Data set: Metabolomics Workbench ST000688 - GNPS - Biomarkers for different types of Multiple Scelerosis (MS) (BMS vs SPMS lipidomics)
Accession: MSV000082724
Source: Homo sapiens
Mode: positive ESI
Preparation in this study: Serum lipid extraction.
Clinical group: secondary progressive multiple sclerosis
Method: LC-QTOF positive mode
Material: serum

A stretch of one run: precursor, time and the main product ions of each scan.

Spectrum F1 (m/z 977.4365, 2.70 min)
- strong (>15%): 659.289	660.293	977.439
- weak (<15%): 659.788

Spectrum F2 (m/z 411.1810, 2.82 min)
- strong (>15%): 133.065	411.180
- weak (<15%): 119.090	135.079	213.094	243.100	261.112	277.107	347.295	393.279

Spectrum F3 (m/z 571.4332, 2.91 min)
- strong (>15%): 571.432
- weak (<15%): 291.191	321.240	378.343	446.011	455.135	457.332	471.336	500.450	511.297	511.336	515.176	515.192	518.445	536.479	553.423	569.642

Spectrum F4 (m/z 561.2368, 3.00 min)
- strong (>15%): 561.236
- weak (<15%): 86.099	109.096	163.149	179.182	279.232	427.353	431.389	441.093	445.362	449.367	463.371	502.296	525.463	543.476	543.501	559.485	559.670

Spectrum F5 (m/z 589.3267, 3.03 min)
- strong (>15%): 59.063	589.330
- weak (<15%): 119.085	426.339	531.275

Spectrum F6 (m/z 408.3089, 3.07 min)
- strong (>15%): 195.122	221.174	250.177	266.172	362.304	391.343	406.292	408.309
- weak (<15%): 81.019	94.026	164.105	178.120	192.135	206.149	220.167	222.180	248.159	249.172

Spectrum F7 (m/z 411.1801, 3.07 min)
- strong (>15%): 133.064	329.242	411.178
- weak (<15%): 69.071	81.073	105.069	107.089	119.086	137.132	159.092	215.104	243.104	261.101	277.110	361.312	369.042	379.293	393.342

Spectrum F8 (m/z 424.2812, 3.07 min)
- strong (>15%): 237.149	266.150	323.225	341.235	407.344	424.281
- weak (<15%): 88.112	96.993	133.084	222.128	239.148	252.133	310.136	324.294	359.247	364.252	383.287	422.265

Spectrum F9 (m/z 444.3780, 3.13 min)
- strong (>15%): 323.226	324.229	342.240	384.251	444.381
- weak (<15%): 59.063	309.209	310.213	328.222	341.237	359.248	360.249	363.368	381.378	384.287	402.258	409.368	427.378

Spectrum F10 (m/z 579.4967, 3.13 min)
- strong (>15%): 301.141	561.486	579.497
- weak (<15%): 125.095	139.111	171.101	185.117	263.235	293.250	377.380	391.391	403.353	435.348	449.365	519.372	525.464	543.479	577.658

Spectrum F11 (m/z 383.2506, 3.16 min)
- strong (>15%): 323.225	341.235
- weak (<15%): 301.141	359.247

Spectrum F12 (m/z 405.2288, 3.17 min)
- strong (>15%): 323.224	327.289	341.236	405.228
- weak (<15%): 67.055	95.087	109.100	253.254	279.233	293.249	307.260	321.279	345.218	345.300	359.243	364.080	364.249	382.257

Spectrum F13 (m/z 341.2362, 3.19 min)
- strong (>15%): 263.238	281.247	299.258	323.225	341.236
- weak (<15%): 123.115	135.120	137.136	152.059	155.142	165.066	229.042	245.226	253.252	265.062	296.293	301.140	309.283

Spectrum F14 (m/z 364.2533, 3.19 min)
- strong (>15%): 323.226	329.297	341.236	347.306
- weak (<15%): 57.072	71.087	95.085	123.116	253.254	254.256	255.260	272.264	273.273	327.290	328.246	328.292	359.247	364.258

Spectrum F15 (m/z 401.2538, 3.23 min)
- strong (>15%): 93.069	311.295	312.296	323.230	341.094	365.324
- weak (<15%): 59.065	175.149	281.253	341.237

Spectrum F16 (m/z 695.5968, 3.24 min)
- strong (>15%): 351.307	695.597
- weak (<15%): 59.064	315.224	350.304	389.262	580.541	635.452	635.468

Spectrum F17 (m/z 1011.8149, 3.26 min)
- strong (>15%): 667.516	1011.810
- weak (<15%): 309.208	727.537	929.716	951.623	951.705

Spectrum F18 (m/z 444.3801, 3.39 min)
- strong (>15%): 59.062	88.114	310.213	311.292	323.224	324.228	341.238	342.240	363.362	381.373	395.312	409.370	426.328	427.375	444.375
- weak (<15%): 185.118	384.260	384.299

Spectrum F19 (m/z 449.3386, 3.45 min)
- strong (>15%): 59.062	431.383
- weak (<15%): 88.115	389.297	414.330	431.347

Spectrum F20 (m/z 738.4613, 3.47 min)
- strong (>15%): 738.464
- weak (<15%): 102.092	102.127	459.350	637.330	639.339	679.391

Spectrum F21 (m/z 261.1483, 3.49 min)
- strong (>15%): 98.975	99.979	140.001	141.005	158.996	159.032	160.000	160.035	201.066
- weak (<15%): 140.007	140.963

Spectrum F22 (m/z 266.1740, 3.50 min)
- strong (>15%): 149.023	150.026	266.173
- weak (<15%): 59.051	65.040	107.969	122.029	165.003	183.073	224.108

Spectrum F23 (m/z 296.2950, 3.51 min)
- strong (>15%): 149.023	205.086	296.294
- weak (<15%): 69.077	121.023	184.019	279.159	279.180	279.237

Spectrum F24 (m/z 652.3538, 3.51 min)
- strong (>15%): 88.113	652.353
- weak (<15%): 256.298	262.111	592.372	635.393

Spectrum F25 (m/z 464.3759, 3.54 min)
- strong (>15%): 74.098	165.089	429.088	429.374	464.377
- weak (<15%): 88.114	133.101	171.140	223.063	341.022	377.244	404.363	446.405	447.100

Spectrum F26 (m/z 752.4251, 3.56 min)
- strong (>15%): 752.425
- weak (<15%): 88.117	184.074	185.073	316.092	496.331	534.255	690.810	692.179	692.266	693.409	734.549

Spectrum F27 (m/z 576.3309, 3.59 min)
- strong (>15%): 119.085	531.276	541.460	559.472
- weak (<15%): 102.127	133.064	263.125	279.231	296.227	307.116	307.271	308.123	375.318	397.203	523.452	558.462	559.304	559.424

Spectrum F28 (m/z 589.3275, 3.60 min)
- strong (>15%): 59.062	589.328
- weak (<15%): 123.114	315.144	426.329	529.381	529.881	545.001	571.472

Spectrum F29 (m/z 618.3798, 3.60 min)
- strong (>15%): 88.113	618.380
- weak (<15%): 88.080	119.083	322.246	506.194	531.277	555.441	600.475

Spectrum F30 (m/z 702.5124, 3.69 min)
- strong (>15%): 177.091	702.517
- weak (<15%): 89.059	133.063	184.071	221.118	256.303	391.287	466.265	503.282	620.410	642.174	642.443	660.343	661.294	667.471	685.128	685.479
